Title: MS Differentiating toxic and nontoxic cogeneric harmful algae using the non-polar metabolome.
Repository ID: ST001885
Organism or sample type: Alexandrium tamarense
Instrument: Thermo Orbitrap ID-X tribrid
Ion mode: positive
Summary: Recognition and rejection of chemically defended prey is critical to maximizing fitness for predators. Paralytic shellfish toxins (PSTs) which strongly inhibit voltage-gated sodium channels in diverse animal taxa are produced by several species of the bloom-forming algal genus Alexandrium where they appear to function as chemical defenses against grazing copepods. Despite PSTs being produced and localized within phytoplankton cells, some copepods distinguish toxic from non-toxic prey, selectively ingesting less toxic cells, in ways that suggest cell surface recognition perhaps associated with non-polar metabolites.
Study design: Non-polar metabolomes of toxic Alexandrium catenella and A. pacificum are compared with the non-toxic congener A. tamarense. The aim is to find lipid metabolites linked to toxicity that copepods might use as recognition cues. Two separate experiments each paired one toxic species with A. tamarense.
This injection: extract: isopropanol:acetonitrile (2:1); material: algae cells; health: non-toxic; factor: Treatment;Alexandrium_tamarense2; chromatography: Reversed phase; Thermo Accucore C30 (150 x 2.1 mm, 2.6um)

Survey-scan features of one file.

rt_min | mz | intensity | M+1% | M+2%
8.25 | 1706.447 | 8.3e5 | 86 | 70
8.25 | 914.818 | 7.9e5 | - | -
8.25 | 1614.193 | 7.4e5 | 80 | -
8.25 | 900.802 | 4.9e6 | 48 | -
8.25 | 1018.880 | 4.1e6 | - | -
8.25 | 1649.460 | 2.1e6 | 87 | 39
8.25 | 978.848 | 2.1e6 | - | -
8.25 | 1782.477 | 1.2e6 | 137 | 78
8.25 | 905.779 | 1.0e6 | - | -
8.25 | 850.767 | 9.8e5 | - | -
8.25 | 887.786 | 7.6e5 | - | -
8.26 | 1088.885 | 2.4e6 | - | -
8.26 | 577.519 | 2.0e6 | 35 | -
8.26 | 1756.462 | 1.8e6 | - | -
8.26 | 1033.899 | 1.8e6 | 24 | -
8.26 | 573.488 | 1.3e6 | 31 | -
8.26 | 910.786 | 1.1e6 | 46 | -
8.26 | 964.833 | 8.9e5 | 88 | -
8.27 | 1853.553 | 2.4e6 | 118 | 109
8.27 | 173.448 | 2.0e6 | - | -
8.27 | 1711.512 | 1.4e6 | 62 | -
8.27 | 1699.475 | 1.4e6 | 101 | -
8.27 | 977.831 | 1.3e6 | - | -
8.27 | 969.860 | 1.2e6 | - | -
8.27 | 1685.496 | 1.1e6 | 124 | 52
8.27 | 940.869 | 8.9e5 | - | -
8.27 | 1832.493 | 8.3e5 | 147 | -
8.27 | 1764.540 | 8.3e5 | - | -
8.27 | 976.833 | 8.2e5 | - | -
8.27 | 623.503 | 7.4e5 | - | -
8.27 | 963.812 | 6.5e5 | - | -
8.28 | 1775.507 | 4.4e6 | 137 | -
8.28 | 995.874 | 2.0e6 | - | -
8.28 | 1761.527 | 1.4e6 | 91 | -
8.28 | 1168.939 | 1.2e6 | - | -
8.28 | 551.503 | 1.1e6 | - | -
8.29 | 1757.465 | 2.1e6 | 61 | -
8.29 | 1009.889 | 1.5e6 | - | -
8.29 | 913.798 | 1.2e6 | - | -
8.29 | 964.816 | 1.1e6 | - | -
8.29 | 1116.914 | 7.9e5 | - | -
8.29 | 880.776 | 7.0e5 | 87 | -
8.30 | 851.710 | 4.4e6 | 53 | 30
8.30 | 950.818 | 3.3e6 | - | -
8.30 | 951.821 | 3.2e6 | 32 | 25
8.30 | 1019.883 | 2.8e6 | - | -
8.30 | 926.854 | 1.9e6 | 45 | -
8.30 | 173.449 | 1.5e6 | - | -
8.30 | 979.852 | 1.5e6 | - | -
8.30 | 902.817 | 1.3e6 | 76 | -
8.30 | 1730.447 | 7.5e5 | 155 | -
8.31 | 808.739 | 2.3e6 | 44 | -
8.31 | 1735.515 | 9.9e5 | 125 | 100
8.31 | 906.791 | 9.5e5 | - | -
8.31 | 1806.477 | 8.6e5 | 173 | -
8.31 | 960.829 | 6.8e5 | - | -
8.31 | 1780.462 | 6.7e5 | 101 | -
8.32 | 1008.838 | 1.8e6 | 62 | 30
8.32 | 792.781 | 1.7e6 | 59 | -
8.32 | 940.833 | 1.3e6 | - | -
8.32 | 919.843 | 1.0e6 | - | -
8.32 | 1814.561 | 7.0e5 | - | -
8.33 | 1152.895 | 4.9e6 | 83 | 46
8.33 | 1166.932 | 3.6e6 | 69 | -
8.33 | 902.729 | 3.6e6 | 38 | -
8.33 | 1114.901 | 2.0e6 | - | -
8.33 | 782.724 | 1.9e6 | 52 | -
8.33 | 1050.849 | 1.7e6 | 69 | 39
8.33 | 879.885 | 1.5e6 | 40 | -
8.33 | 893.902 | 9.7e5 | 57 | -
8.34 | 978.885 | 1.9e6 | 93 | 23
8.34 | 913.762 | 7.2e5 | 80 | -
8.35 | 834.755 | 2.0e6 | 49 | -
8.35 | 1044.896 | 1.5e6 | 62 | -
8.35 | 992.900 | 1.3e6 | 70 | -
8.35 | 1868.504 | 1.2e6 | 154 | -
8.35 | 828.744 | 9.3e5 | 68 | -
8.35 | 1221.903 | 7.5e5 | 67 | 89
8.36 | 1192.948 | 4.3e6 | 91 | 41
8.36 | 1032.896 | 2.3e6 | - | -
8.36 | 951.811 | 2.2e6 | - | -
8.36 | 979.773 | 1.2e6 | 76 | 28
8.36 | 1068.895 | 1.0e6 | 98 | -
8.36 | 1020.887 | 8.3e5 | 28 | -
8.36 | 1058.911 | 6.9e5 | 78 | 41
8.36 | 953.757 | 2.8e6 | 69 | 28
8.36 | 1147.887 | 6.1e5 | - | -
8.37 | 492.405 | 2.4e6 | 29 | -
8.37 | 1003.773 | 1.2e6 | 89 | 41
8.37 | 1197.903 | 9.7e5 | 70 | 40
8.38 | 413.266 | 6.4e5 | - | -
8.39 | 1090.901 | 2.8e6 | 80 | 30
8.39 | 1027.852 | 6.5e5 | 27 | -
8.40 | 1242.964 | 3.1e6 | 84 | 41
8.40 | 929.757 | 3.0e6 | 72 | 23
8.40 | 1126.880 | 2.4e6 | 74 | 30
8.40 | 952.833 | 9.7e5 | 75 | 37
8.40 | 1095.856 | 8.6e5 | 81 | 28
8.40 | 1005.788 | 7.7e5 | 69 | 27
8.40 | 1034.854 | 6.7e5 | 88 | -
8.41 | 994.880 | 3.6e6 | 73 | 24
8.41 | 1008.895 | 2.4e6 | 76 | 23
8.41 | 903.742 | 1.6e6 | 71 | 21
8.41 | 982.880 | 1.2e6 | 68 | 25
8.41 | 1070.911 | 6.7e5 | 99 | 42
8.42 | 956.864 | 3.4e6 | 60 | -
8.42 | 877.726 | 3.1e6 | 63 | -
8.42 | 968.864 | 2.1e6 | 66 | 24
8.43 | 942.849 | 5.2e6 | 58 | -
8.44 | 1140.917 | 3.0e6 | - | -
8.44 | 880.797 | 2.9e6 | 63 | 17
8.44 | 1729.521 | 9.5e5 | 110 | -
8.45 | 860.770 | 1.9e6 | 60 | -
8.45 | 1703.506 | 1.1e6 | 149 | -
8.45 | 750.734 | 8.2e5 | 55 | -
8.45 | 820.813 | 6.6e5 | 62 | -
8.46 | 854.759 | 5.5e6 | 70 | 17
8.46 | 876.802 | 2.8e6 | 56 | -
8.46 | 1677.491 | 2.0e6 | 95 | -
8.46 | 1219.967 | 1.8e6 | 52 | -
8.46 | 936.802 | 1.4e6 | 41 | -
8.47 | 1632.431 | 3.7e6 | 129 | 84
8.47 | 1658.446 | 2.9e6 | 104 | 60
8.47 | 577.519 | 1.4e6 | 41 | -
8.47 | 921.858 | 9.7e5 | - | -
8.47 | 904.833 | 9.6e5 | - | -
8.47 | 852.782 | 8.5e5 | - | -
8.47 | 865.805 | 8.4e5 | - | -
8.47 | 173.448 | 7.4e5 | - | -
8.47 | 1779.537 | 7.0e5 | 96 | 75
8.47 | 935.874 | 6.1e5 | - | -
8.47 | 851.789 | 3.5e6 | 32 | -
8.47 | 878.817 | 2.9e6 | 56 | -
8.47 | 523.472 | 2.3e6 | 34 | -
8.47 | 549.488 | 1.9e6 | 37 | -
8.47 | 804.745 | 1.5e6 | 82 | -
8.47 | 863.781 | 9.3e5 | 75 | -
8.47 | 828.744 | 7.2e5 | 84 | -
8.48 | 1024.833 | 3.7e6 | 70 | 30
8.48 | 910.786 | 2.0e6 | 51 | 15
8.48 | 1942.522 | 1.1e6 | 163 | -
8.48 | 1213.031 | 8.2e5 | 64 | -
8.48 | 895.698 | 6.4e5 | 39 | -
8.48 | 1187.015 | 6.2e5 | 71 | -
8.49 | 1575.444 | 2.4e6 | 91 | 66
8.49 | 1606.415 | 2.2e6 | 99 | 58
8.49 | 864.802 | 1.0e6 | - | -
8.49 | 1280.958 | 8.5e5 | 99 | 62
8.50 | 801.695 | 2.8e6 | 54 | 15
8.50 | 1141.920 | 2.3e6 | - | -
8.50 | 1687.511 | 7.6e5 | 116 | 76
8.51 | 1679.506 | 5.7e6 | 110 | 66
8.51 | 858.791 | 3.6e6 | 52 | 16
8.51 | 916.797 | 2.6e6 | 69 | 21
8.51 | 978.885 | 1.4e6 | 78 | -
8.51 | 1713.527 | 9.9e5 | 109 | 71
8.51 | 551.503 | 9.1e5 | - | -
8.51 | 993.904 | 8.0e5 | - | -
8.51 | 852.802 | 6.3e5 | 72 | -
8.52 | 900.797 | 4.6e6 | 52 | 13
8.52 | 906.791 | 8.2e5 | 60 | -
8.52 | 992.901 | 6.9e5 | - | -
8.53 | 361.222 | 7.2e5 | - | -
8.53 | 928.869 | 6.8e5 | - | -
8.54 | 1705.522 | 4.9e6 | 97 | 65
8.54 | 902.817 | 3.7e6 | 81 | 29
8.54 | 1731.537 | 2.9e6 | 111 | 71
8.54 | 1036.869 | 2.4e6 | 88 | 34
8.54 | 1218.964 | 1.7e6 | - | -
8.54 | 1684.462 | 1.2e6 | 149 | 106
8.54 | 173.449 | 1.1e6 | - | -
8.54 | 952.869 | 7.7e5 | 77 | -
8.54 | 1736.492 | 7.2e5 | 150 | 87
8.54 | 1739.543 | 6.3e5 | 100 | -
8.55 | 901.796 | 2.1e6 | 28 | -
8.55 | 886.786 | 1.3e6 | 68 | -
8.55 | 930.849 | 1.3e6 | 55 | -
8.55 | 1076.864 | 7.3e5 | 82 | 36
8.55 | 1027.852 | 6.8e5 | - | -
8.55 | 1068.916 | 6.4e5 | 78 | -
8.56 | 968.864 | 1.5e6 | 83 | -
8.56 | 1710.478 | 1.2e6 | 150 | 82
8.56 | 1170.956 | 6.1e5 | - | -
8.57 | 1268.979 | 1.1e6 | 99 | 46
8.57 | 1145.947 | 7.6e5 | - | -
8.58 | 1092.917 | 5.6e6 | 72 | 27
8.58 | 1117.920 | 3.9e6 | 34 | -
8.58 | 1097.872 | 1.3e6 | 78 | 34
8.58 | 960.838 | 1.3e6 | 71 | 21
8.58 | 903.741 | 1.1e6 | 62 | -
8.58 | 877.805 | 1.1e6 | - | -
8.58 | 982.880 | 9.3e5 | 72 | 21
8.58 | 1122.875 | 8.4e5 | 32 | -
8.58 | 1147.888 | 1.7e6 | 85 | 34
8.58 | 1244.979 | 8.3e5 | 96 | 65
8.58 | 1220.978 | 7.7e5 | - | -
8.58 | 1213.011 | 7.7e5 | 93 | -
8.59 | 728.659 | 1.1e6 | 57 | -
8.59 | 1162.995 | 7.9e5 | 76 | -
8.59 | 413.266 | 6.3e5 | - | -
8.59 | 1227.026 | 6.2e5 | 73 | 33
8.60 | 1116.917 | 4.7e6 | - | -
8.60 | 1159.866 | 8.1e5 | 103 | 53
8.60 | 879.800 | 7.3e5 | 32 | -
8.60 | 1066.901 | 7.1e5 | - | -
8.61 | 1121.872 | 1.1e6 | - | -
8.61 | 1133.851 | 6.7e5 | 81 | 48
8.62 | 830.760 | 3.6e6 | 62 | 19
8.63 | 976.833 | 3.1e6 | 73 | -
8.63 | 984.895 | 1.0e6 | 58 | 21
8.63 | 905.757 | 7.3e5 | 61 | -
8.65 | 915.778 | 1.4e6 | 68 | 20
8.66 | 980.901 | 4.3e6 | 63 | 20
8.66 | 994.916 | 2.8e6 | 60 | 22
8.66 | 1078.895 | 2.1e6 | 75 | 33
8.66 | 862.786 | 1.7e6 | 64 | 20
8.66 | 955.773 | 1.7e6 | 78 | 27
8.66 | 970.880 | 1.2e6 | 81 | 27
8.66 | 1767.574 | 9.4e5 | 138 | 105
8.66 | 938.854 | 6.9e5 | 71 | -
8.66 | 1196.971 | 6.8e5 | - | -
8.67 | 954.885 | 5.1e6 | 60 | 22
8.67 | 1020.896 | 3.8e6 | 66 | 24
8.67 | 968.900 | 3.0e6 | 63 | 30
8.67 | 1731.538 | 2.2e6 | 108 | 76
8.67 | 1034.911 | 2.2e6 | 102 | 29
8.67 | 903.821 | 2.0e6 | 36 | -
8.67 | 1741.559 | 1.6e6 | 122 | 77
8.67 | 889.762 | 1.4e6 | 66 | 38
8.67 | 930.848 | 1.2e6 | 77 | -
8.67 | 1807.569 | 1.1e6 | 154 | 87
8.67 | 906.849 | 9.9e5 | 78 | -
8.67 | 1817.590 | 9.4e5 | 121 | -
8.67 | 1755.538 | 9.0e5 | 127 | 78
8.67 | 1857.585 | 8.4e5 | 135 | 95
8.67 | 978.849 | 7.9e5 | - | -
8.67 | 1736.493 | 7.8e5 | 97 | 73
8.67 | 867.781 | 6.5e5 | 86 | -
8.67 | 1747.518 | 6.1e5 | 42 | -
8.68 | 836.771 | 4.9e6 | 52 | 20
8.68 | 1781.554 | 3.8e6 | 113 | 87
8.68 | 1791.575 | 1.3e6 | 70 | 67
8.68 | 1786.509 | 1.0e6 | 115 | 90
8.68 | 980.864 | 8.4e5 | 90 | -
8.68 | 1044.896 | 7.1e5 | 78 | -
8.69 | 1831.570 | 2.0e6 | 126 | 82
8.69 | 801.753 | 6.7e5 | - | -
8.70 | 810.755 | 1.4e6 | 42 | -
8.70 | 173.449 | 7.2e5 | - | -
8.70 | 953.837 | 1.8e6 | 36 | 18
8.70 | 1040.885 | 1.3e6 | 73 | -
8.70 | 968.864 | 7.5e5 | 76 | -
8.70 | 1836.525 | 6.7e5 | 79 | 80
8.71 | 907.917 | 6.8e5 | 70 | 22
8.72 | 479.392 | 1.6e6 | - | -
8.72 | 754.729 | 1.4e6 | 49 | 18
8.72 | 820.812 | 8.6e5 | 62 | -
8.73 | 1028.864 | 1.4e6 | 56 | -
8.73 | 1204.029 | 6.8e5 | - | -
8.74 | 1007.804 | 3.1e6 | 72 | 23
8.74 | 1196.976 | 9.5e5 | - | -
8.74 | 861.731 | 6.9e5 | 56 | -
8.75 | 1072.927 | 2.5e6 | 76 | 34
8.75 | 1086.943 | 1.9e6 | 99 | 38
8.75 | 808.776 | 1.9e6 | 60 | 19
8.75 | 1123.888 | 1.9e6 | 80 | -
8.75 | 1030.880 | 9.2e5 | 71 | 33
8.76 | 856.776 | 5.3e6 | 65 | 21
8.76 | 1046.911 | 2.6e6 | 67 | 24
8.76 | 981.788 | 2.2e6 | 70 | 22
8.76 | 1060.927 | 1.6e6 | 84 | 32
8.76 | 1189.010 | 1.1e6 | 84 | -
8.77 | 492.405 | 2.5e6 | 33 | 7
8.77 | 1203.026 | 7.5e5 | - | -
8.78 | 1026.849 | 2.3e6 | 71 | -
8.78 | 1121.951 | 1.3e6 | 39 | -
8.78 | 806.760 | 1.2e6 | 52 | -
8.78 | 1070.932 | 9.8e5 | 80 | -
8.79 | 279.159 | 7.5e5 | - | -
8.79 | 1240.030 | 6.3e5 | - | -
8.80 | 369.352 | 3.6e6 | 33 | 5
8.80 | 1194.964 | 2.6e6 | 86 | -
8.80 | 1042.901 | 2.4e6 | 77 | 23
8.80 | 860.807 | 1.8e6 | 57 | 19
8.80 | 1416.159 | 1.2e6 | 102 | 60
8.80 | 719.574 | 1.2e6 | 54 | 14
8.80 | 1220.980 | 1.0e6 | 79 | -
8.80 | 1215.026 | 7.4e5 | 110 | -
8.80 | 980.901 | 7.4e5 | - | -
8.80 | 1253.042 | 6.5e5 | 71 | 38
8.80 | 1229.042 | 6.1e5 | 84 | 41
8.81 | 1144.948 | 5.5e6 | 96 | 32
8.81 | 1173.903 | 1.2e6 | 80 | -
8.81 | 1149.903 | 1.2e6 | 85 | 37
8.81 | 1096.939 | 7.1e5 | - | -
8.81 | 458.420 | 7.1e5 | - | -
8.81 | 1000.833 | 3.8e6 | 69 | -
8.81 | 952.833 | 1.1e6 | - | -
8.81 | 1239.026 | 8.7e5 | - | -
8.81 | 413.266 | 8.3e5 | - | -
8.81 | 996.896 | 7.8e5 | 73 | 26
8.83 | 905.757 | 1.1e6 | 67 | 20
8.83 | 1573.387 | 1.0e6 | 116 | 63
8.83 | 1578.342 | 6.6e5 | 73 | 65
8.84 | 970.880 | 2.1e6 | 56 | -
8.84 | 984.896 | 1.2e6 | 66 | -
8.84 | 1547.371 | 7.9e5 | 101 | -
8.85 | 904.833 | 3.4e6 | 69 | 11
8.85 | 1222.995 | 7.4e5 | - | -
8.86 | 932.864 | 1.6e6 | 75 | -
8.86 | 903.811 | 1.4e6 | - | -
8.86 | 1759.569 | 7.6e5 | 127 | 99
8.86 | 849.847 | 6.6e5 | - | -
8.86 | 918.849 | 6.4e5 | 81 | -
8.87 | 1714.509 | 3.3e6 | 110 | 67
8.87 | 577.519 | 2.5e6 | 42 | -
8.87 | 908.807 | 1.7e6 | 65 | -
8.87 | 1740.524 | 1.6e6 | 94 | 63
8.87 | 778.765 | 1.4e6 | 77 | -
8.87 | 953.873 | 1.4e6 | - | -
8.87 | 937.890 | 1.2e6 | - | -
8.87 | 891.812 | 7.7e5 | 71 | -
8.88 | 1715.544 | 1.5e6 | 140 | 95
8.88 | 952.869 | 1.3e6 | - | -
8.88 | 173.448 | 1.2e6 | - | -
8.88 | 902.853 | 9.2e5 | 54 | -
8.88 | 1733.554 | 8.9e5 | 113 | -
8.88 | 967.889 | 8.0e5 | - | -
8.88 | 966.885 | 8.0e5 | - | -
8.88 | 1691.542 | 6.5e5 | 107 | 75
8.88 | 916.870 | 6.3e5 | - | -
8.89 | 1741.559 | 1.2e6 | 151 | 79
8.89 | 1665.527 | 1.0e6 | 105 | 65
8.89 | 892.833 | 9.7e5 | 65 | -
8.89 | 923.729 | 7.4e5 | 64 | -
8.90 | 1688.494 | 3.1e6 | 104 | 73
8.90 | 906.849 | 2.1e6 | 90 | -
8.90 | 551.503 | 1.6e6 | 54 | -
8.90 | 1720.578 | 1.0e6 | 84 | -
8.90 | 173.449 | 8.9e5 | - | -
8.90 | 887.746 | 7.9e5 | 81 | -
8.90 | 1241.063 | 7.2e5 | 71 | -
8.91 | 1096.947 | 1.8e6 | 72 | 28
8.91 | 879.821 | 1.7e6 | 51 | 21
8.91 | 1632.510 | 1.1e6 | 36 | -
8.91 | 1123.958 | 1.0e6 | - | -
8.91 | 1662.478 | 1.0e6 | 128 | 98
8.91 | 1631.507 | 6.5e5 | - | -
8.91 | 889.832 | 6.3e5 | - | -
8.92 | 908.864 | 4.8e6 | 58 | 24
8.92 | 962.854 | 2.5e6 | 85 | 23
8.92 | 956.901 | 1.8e6 | 69 | -
8.92 | 1769.590 | 1.2e6 | 111 | 74
8.92 | 970.916 | 1.1e6 | 61 | 28
8.92 | 954.847 | 6.3e5 | - | -
8.92 | 829.726 | 2.5e6 | 60 | 18
8.92 | 1719.574 | 6.5e5 | - | -
8.93 | 1006.916 | 2.0e6 | 62 | 29
8.93 | 1311.172 | 1.4e6 | 99 | 51
8.93 | 664.603 | 1.3e6 | 44 | -
8.93 | 1020.932 | 1.2e6 | 78 | 33
8.93 | 862.859 | 6.4e5 | - | -
8.94 | 910.822 | 2.3e6 | 54 | 18
8.94 | 1026.848 | 1.8e6 | 64 | 39
8.94 | 1191.026 | 1.3e6 | 88 | -
8.94 | 941.793 | 1.1e6 | 57 | 22
8.94 | 848.844 | 1.1e6 | - | -
8.94 | 972.896 | 7.2e5 | 75 | -
8.95 | 1002.849 | 4.4e6 | 72 | 21
8.96 | 1068.917 | 2.1e6 | 66 | 27
8.96 | 1205.042 | 8.8e5 | - | -
8.96 | 1044.917 | 6.8e5 | 78 | -
8.96 | 900.874 | 6.2e5 | 48 | -
8.97 | 978.864 | 2.2e6 | 70 | 35
8.97 | 830.796 | 1.0e6 | 48 | 17
8.97 | 1249.010 | 7.7e5 | 88 | 46
8.98 | 1125.903 | 2.4e6 | 84 | 28
8.98 | 1255.057 | 9.6e5 | 88 | 43
8.98 | 931.773 | 7.6e5 | 73 | 33
8.99 | 1175.919 | 2.9e6 | 82 | 31
8.99 | 1241.042 | 1.3e6 | 105 | 43
8.99 | 1206.045 | 7.2e5 | - | -
9.00 | 874.859 | 2.1e6 | 58 | 18
9.00 | 1020.916 | 6.4e5 | 92 | 28
9.01 | 804.781 | 3.6e6 | 65 | 19
9.01 | 888.874 | 1.5e6 | 67 | 18
9.01 | 809.736 | 7.7e5 | 57 | 19
9.02 | 878.797 | 7.0e5 | 84 | 34
9.03 | 742.650 | 1.0e6 | 51 | 17
9.03 | 1217.042 | 8.7e5 | 97 | -
9.04 | 1151.919 | 1.8e6 | 81 | 32
9.04 | 1267.057 | 8.3e5 | 99 | 54
9.04 | 1281.073 | 7.3e5 | 84 | 38
9.04 | 1231.057 | 6.4e5 | 104 | -
9.04 | 884.807 | 1.5e6 | 63 | -
9.05 | 1201.934 | 1.9e6 | 86 | 38
9.06 | 1094.932 | 3.5e6 | 78 | -
9.06 | 938.854 | 1.1e6 | 58 | -
9.06 | 1099.888 | 9.2e5 | 78 | -
9.07 | 1028.864 | 5.6e6 | 78 | 27
